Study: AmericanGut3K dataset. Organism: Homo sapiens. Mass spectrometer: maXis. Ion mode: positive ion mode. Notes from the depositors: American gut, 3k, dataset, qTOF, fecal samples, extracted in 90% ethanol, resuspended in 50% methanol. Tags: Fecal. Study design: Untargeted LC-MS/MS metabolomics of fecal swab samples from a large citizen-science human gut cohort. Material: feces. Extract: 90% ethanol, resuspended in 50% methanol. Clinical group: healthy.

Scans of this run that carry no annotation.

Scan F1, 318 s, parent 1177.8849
#Peak m/z | rel_int
175.148 | 2
275.201 | 2
339.269 | 4
357.279 | 100
358.283 | 24
359.286 | 4
375.290 | 10
376.293 | 2
785.593 | 28
786.598 | 14
787.601 | 4

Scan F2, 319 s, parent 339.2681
#Peak m/z | rel_int
85.066 | 10
120.864 | 10
131.087 | 10
149.137 | 11
155.885 | 13
173.127 | 11
187.154 | 9
199.143 | 13
237.231 | 19
241.138 | 10
243.173 | 10
251.227 | 11
279.205 | 14
297.261 | 11
320.260 | 10
321.161 | 9
321.258 | 33
337.104 | 10
337.200 | 15
337.233 | 27
337.287 | 100
339.270 | 69

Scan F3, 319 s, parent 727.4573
#Peak m/z | rel_int
163.033 | 9
189.162 | 5
201.171 | 4
335.169 | 6
335.218 | 9
336.231 | 6
357.278 | 29
358.279 | 12
401.288 | 6
415.284 | 100
416.282 | 19
423.217 | 5
433.291 | 32
434.297 | 12
435.304 | 5
449.120 | 4
723.320 | 5
724.311 | 9
724.350 | 11
725.337 | 12
725.436 | 5
727.450 | 5

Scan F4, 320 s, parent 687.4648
#Peak m/z | rel_int
131.086 | 7
159.096 | 5
161.129 | 7
175.150 | 6
201.132 | 6
218.802 | 5
221.155 | 7
243.212 | 5
257.223 | 5
261.186 | 7
298.184 | 5
321.259 | 7
329.213 | 8
339.274 | 11
357.152 | 25
357.279 | 100
358.280 | 12
371.169 | 5
388.657 | 5
563.368 | 5
565.305 | 5
685.339 | 8

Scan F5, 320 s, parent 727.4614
#Peak m/z | rel_int
163.041 | 3
335.220 | 6
337.183 | 3
337.229 | 2
340.266 | 2
355.111 | 2
357.276 | 9
358.286 | 6
359.283 | 2
401.289 | 2
410.330 | 2
415.282 | 100
416.286 | 20
417.291 | 7
433.288 | 16
434.300 | 3
545.258 | 2
664.298 | 3
722.317 | 2
724.328 | 3
725.327 | 5

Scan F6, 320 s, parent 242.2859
#Peak m/z | rel_int
81.068 | 4
85.099 | 5
111.115 | 4
131.076 | 5
133.067 | 5
145.099 | 7
181.157 | 9
185.082 | 5
227.176 | 5
239.126 | 6
242.284 | 100

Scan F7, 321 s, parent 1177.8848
#Peak m/z | rel_int
215.180 | 2
339.269 | 6
357.279 | 100
358.282 | 27
359.286 | 3
375.290 | 13
376.293 | 3
785.593 | 44
786.596 | 23
787.601 | 6

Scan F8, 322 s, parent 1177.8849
#Peak m/z | rel_int
215.180 | 2
339.269 | 5
357.280 | 100
358.283 | 25
359.286 | 3
375.290 | 13
376.294 | 3
785.593 | 45
786.597 | 23
787.600 | 6

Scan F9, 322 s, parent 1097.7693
#Peak m/z | rel_int
175.147 | 2
229.195 | 2
275.203 | 2
321.257 | 3
339.269 | 8
340.272 | 2
357.279 | 100
358.282 | 28
359.285 | 3
375.289 | 11
415.281 | 2
785.593 | 38
786.592 | 19
787.599 | 6

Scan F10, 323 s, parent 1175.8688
#Peak m/z | rel_int
339.270 | 6
355.265 | 3
357.279 | 100
358.282 | 27
359.283 | 2
375.289 | 14
376.290 | 3
767.582 | 2
783.575 | 5
784.581 | 3
785.594 | 53
786.597 | 24
787.601 | 5

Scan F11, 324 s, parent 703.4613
#Peak m/z | rel_int
135.117 | 4
147.115 | 4
195.137 | 4
199.153 | 4
213.161 | 5
215.181 | 6
247.168 | 7
312.159 | 21
313.164 | 8
319.241 | 6
337.251 | 25
338.258 | 9
339.263 | 5
355.263 | 90
356.266 | 20
357.279 | 42
358.284 | 14
373.274 | 100
374.277 | 28
375.287 | 7
564.263 | 4
700.295 | 8

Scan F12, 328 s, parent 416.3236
#Peak m/z | rel_int
133.066 | 27
145.102 | 15
147.115 | 11
151.109 | 11
157.099 | 8
159.115 | 7
175.148 | 20
185.134 | 11
186.134 | 7
199.148 | 18
213.169 | 8
215.179 | 8
227.172 | 18
242.204 | 9
281.136 | 10
304.232 | 7
323.272 | 9
343.265 | 8
397.315 | 100
398.317 | 34
414.331 | 7
416.322 | 24

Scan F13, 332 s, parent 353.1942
#Peak m/z | rel_int
77.034 | 3
83.011 | 2
93.069 | 3
95.086 | 4
143.088 | 3
147.101 | 3
151.115 | 3
151.150 | 8
185.046 | 3
187.151 | 4
215.997 | 2
237.228 | 10
271.189 | 3
293.173 | 26
294.176 | 5
313.175 | 4
331.196 | 8
347.759 | 4
350.949 | 3
351.219 | 13
351.301 | 55
353.195 | 100

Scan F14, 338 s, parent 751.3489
#Peak m/z | rel_int
125.094 | 12
133.058 | 10
133.085 | 10
134.092 | 9
144.083 | 12
147.118 | 10
155.082 | 11
203.155 | 10
217.125 | 9
227.179 | 9
309.223 | 15
364.079 | 10
417.313 | 14
433.276 | 11
439.283 | 24
455.244 | 10
631.314 | 18
691.340 | 23
748.046 | 9
748.428 | 16
749.437 | 11
751.354 | 100

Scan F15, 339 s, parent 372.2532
#Peak m/z | rel_int
94.033 | 10
103.052 | 11
123.045 | 22
123.117 | 11
124.121 | 10
131.047 | 10
131.084 | 10
138.122 | 10
149.062 | 27
160.069 | 11
169.142 | 10
177.130 | 10
242.724 | 10
252.228 | 11
265.226 | 11
313.266 | 11
328.294 | 13
336.294 | 11
348.219 | 16
355.305 | 11
370.292 | 19
372.257 | 100

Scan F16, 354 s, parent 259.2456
#Peak m/z | rel_int
212.240 | 8
213.243 | 5
230.247 | 100
231.251 | 15
240.231 | 41
241.235 | 10
259.245 | 61

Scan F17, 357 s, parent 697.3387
#Peak m/z | rel_int
89.059 | 7
144.083 | 8
246.165 | 5
247.210 | 7
255.209 | 8
315.231 | 6
364.270 | 5
455.266 | 9
457.258 | 6
516.288 | 5
517.272 | 12
575.302 | 5
576.315 | 12
577.303 | 20
605.439 | 7
635.341 | 24
636.330 | 7
637.322 | 31
638.356 | 9
694.349 | 10
695.362 | 80
697.344 | 100

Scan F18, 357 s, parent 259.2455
#Peak m/z | rel_int
90.057 | 4
212.238 | 19
230.247 | 100
231.248 | 9
234.949 | 2
240.232 | 44
241.233 | 4
242.244 | 3
259.247 | 29

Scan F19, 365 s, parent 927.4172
#Peak m/z | rel_int
89.058 | 7
147.117 | 3
167.084 | 7
181.099 | 4
306.230 | 4
365.245 | 7
366.252 | 4
425.264 | 3
567.289 | 4
625.345 | 5
747.367 | 5
749.462 | 4
846.429 | 3
865.416 | 4
867.402 | 13
868.400 | 11
923.067 | 5
923.456 | 6
924.584 | 5
925.440 | 18
925.564 | 10
927.418 | 100

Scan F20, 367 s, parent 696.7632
#Peak m/z | rel_int
85.100 | 24
87.043 | 18
89.059 | 94
131.071 | 20
133.085 | 78
165.092 | 15
177.113 | 39
188.103 | 22
221.136 | 29
247.204 | 30
276.154 | 16
291.233 | 20
407.205 | 19
451.233 | 20
637.320 | 45
689.102 | 18
689.763 | 17
693.451 | 15
693.792 | 18
694.772 | 57
695.105 | 83
696.762 | 100

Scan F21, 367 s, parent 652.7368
#Peak m/z | rel_int
85.100 | 17
87.043 | 13
89.059 | 72
121.064 | 19
131.069 | 14
133.085 | 89
144.077 | 14
165.089 | 16
166.090 | 21
177.111 | 53
221.139 | 19
247.205 | 19
291.229 | 26
355.224 | 12
407.204 | 17
451.226 | 19
495.263 | 13
645.071 | 16
645.407 | 17
650.745 | 45
651.083 | 35
652.735 | 100

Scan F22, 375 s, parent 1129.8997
#Peak m/z | rel_int
149.132 | 4
163.148 | 3
177.161 | 3
181.121 | 3
195.137 | 6
209.153 | 3
223.170 | 3
245.225 | 3
249.185 | 5
263.200 | 4
277.216 | 2
323.274 | 7
341.284 | 14
342.287 | 4
359.294 | 100
360.298 | 29
361.302 | 3
735.591 | 7
736.596 | 4
753.602 | 37
754.606 | 18
755.610 | 5

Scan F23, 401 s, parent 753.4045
#Peak m/z | rel_int
89.060 | 5
123.110 | 2
177.113 | 2
241.197 | 2
451.318 | 2
453.297 | 4
513.317 | 8
573.349 | 7
575.342 | 3
633.366 | 11
634.364 | 3
691.393 | 4
692.408 | 2
693.379 | 19
694.387 | 3
696.389 | 2
749.428 | 3
750.424 | 5
750.510 | 6
751.419 | 26
751.517 | 12
753.403 | 100

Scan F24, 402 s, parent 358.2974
#Peak m/z | rel_int
76.038 | 53
81.067 | 9
95.084 | 12
98.062 | 10
117.077 | 12
121.100 | 9
131.086 | 9
136.065 | 11
139.150 | 9
167.093 | 11
247.244 | 17
265.257 | 26
283.096 | 10
296.295 | 23
299.247 | 9
338.335 | 11
339.357 | 13
340.284 | 100
341.285 | 29
342.248 | 10
356.292 | 15
358.295 | 33

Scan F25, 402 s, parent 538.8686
#Peak m/z | rel_int
85.100 | 19
87.048 | 17
89.061 | 55
117.095 | 19
133.086 | 100
155.102 | 17
166.090 | 38
177.113 | 36
183.219 | 21
188.103 | 45
210.117 | 41
221.138 | 15
232.130 | 26
254.142 | 26
323.224 | 20
439.254 | 52
527.878 | 33
530.355 | 72
530.856 | 45
536.323 | 22
537.325 | 17
538.873 | 70

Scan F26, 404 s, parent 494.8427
#Peak m/z | rel_int
85.101 | 27
89.060 | 100
133.085 | 66
144.078 | 14
166.092 | 15
177.114 | 40
188.101 | 27
199.126 | 20
210.117 | 20
221.137 | 11
232.104 | 11
232.125 | 13
254.142 | 16
375.247 | 24
384.240 | 18
395.233 | 24
395.725 | 15
435.270 | 36
486.329 | 42
486.830 | 24
493.312 | 33
494.843 | 31

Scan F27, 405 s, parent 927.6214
#Peak m/z | rel_int
87.045 | 2
89.061 | 2
159.118 | 2
199.147 | 2
625.372 | 5
685.393 | 5
686.388 | 2
745.432 | 3
746.422 | 2
805.428 | 3
806.443 | 2
865.460 | 6
866.443 | 4
923.500 | 7
923.580 | 3
923.672 | 12
924.484 | 6
924.674 | 7
925.479 | 33
925.589 | 2
925.653 | 2
927.622 | 100

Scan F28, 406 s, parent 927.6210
#Peak m/z | rel_int
133.084 | 3
177.109 | 2
183.117 | 2
505.330 | 5
565.353 | 2
566.361 | 2
625.374 | 4
685.392 | 5
686.404 | 2
745.419 | 4
746.415 | 3
805.441 | 3
806.435 | 2
865.460 | 7
866.439 | 3
866.472 | 3
923.499 | 8
923.673 | 7
924.495 | 7
924.675 | 6
925.478 | 44
927.623 | 100

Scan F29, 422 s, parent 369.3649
#Peak m/z | rel_int
81.070 | 64
106.073 | 45
112.078 | 57
113.058 | 48
117.090 | 43
121.060 | 36
137.059 | 61
147.117 | 100
149.134 | 84
161.134 | 43
165.162 | 43
175.106 | 59
203.185 | 75
205.183 | 52
233.223 | 64
251.145 | 59
257.219 | 57
273.256 | 45
307.237 | 48
346.092 | 46
367.141 | 38
367.302 | 48

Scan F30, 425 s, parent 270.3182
#Peak m/z | rel_int
228.231 | 48
228.918 | 48
253.108 | 58
268.273 | 100
